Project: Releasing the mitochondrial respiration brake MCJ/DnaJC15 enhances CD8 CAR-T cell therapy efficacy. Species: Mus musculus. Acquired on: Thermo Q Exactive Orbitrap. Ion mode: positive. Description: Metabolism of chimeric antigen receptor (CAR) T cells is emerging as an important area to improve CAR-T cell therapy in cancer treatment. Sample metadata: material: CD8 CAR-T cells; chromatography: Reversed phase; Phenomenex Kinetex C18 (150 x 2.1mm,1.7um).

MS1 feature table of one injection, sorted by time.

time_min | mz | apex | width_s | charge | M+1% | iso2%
3.42 | 95.061 | 5.8e4 | 3 | - | - | -
3.42 | 149.082 | 4.7e4 | 4 | - | - | -
3.42 | 148.087 | 3.9e4 | 4 | - | - | -
3.42 | 163.098 | 2.3e5 | 1 | - | - | -
3.42 | 153.113 | 1.3e5 | 1 | - | - | -
3.42 | 179.093 | 1.2e5 | 2 | - | - | -
3.42 | 155.129 | 9.4e4 | 1 | - | - | -
3.42 | 167.129 | 8.6e4 | 1 | - | - | -
3.42 | 161.082 | 7.7e4 | 2 | - | - | -
3.42 | 165.113 | 7.7e4 | 1 | - | - | -
3.42 | 169.145 | 7.0e4 | 1 | - | - | -
3.42 | 202.109 | 6.2e4 | 3 | - | - | -
3.42 | 151.098 | 6.0e4 | 4 | - | - | -
3.42 | 152.118 | 5.9e4 | 3 | - | - | -
3.42 | 176.106 | 5.8e4 | 1 | - | - | -
3.42 | 179.129 | 5.0e4 | 3 | - | - | -
3.42 | 194.140 | 4.9e4 | 2 | - | - | -
3.42 | 181.145 | 4.8e4 | 2 | - | - | -
3.42 | 166.098 | 4.3e4 | 1 | - | - | -
3.42 | 167.093 | 4.3e4 | 1 | - | - | -
3.42 | 154.134 | 4.1e4 | 5 | - | - | -
3.42 | 166.134 | 4.0e4 | 2 | - | - | -
3.42 | 150.103 | 3.8e4 | 4 | - | - | -
3.42 | 782.617 | 3.8e4 | 11 | - | - | -
3.42 | 180.124 | 3.8e4 | 2 | - | - | -
3.42 | 175.098 | 3.7e4 | 3 | - | - | -
3.42 | 86.953 | 2.9e5 | 2 | - | - | -
3.43 | 716.230 | 1.1e5 | 10 | 1 | 59 | 45
3.44 | 97.076 | 1.4e5 | 4 | - | - | -
3.44 | 140.118 | 6.1e4 | 5 | - | - | -
3.44 | 107.061 | 5.3e4 | 5 | - | - | -
3.44 | 123.079 | 1.3e5 | 3 | - | - | -
3.44 | 114.103 | 6.2e4 | 2 | - | - | -
3.44 | 109.076 | 3.8e4 | 5 | - | - | -
3.45 | 74.096 | 1.0e6 | 2 | - | - | -
3.45 | 87.092 | 4.4e5 | 3 | - | - | -
3.45 | 128.118 | 3.7e5 | 4 | - | - | -
3.45 | 126.103 | 2.5e5 | 5 | - | - | -
3.45 | 111.092 | 2.3e5 | 3 | - | - | -
3.45 | 112.087 | 1.9e5 | 2 | - | - | -
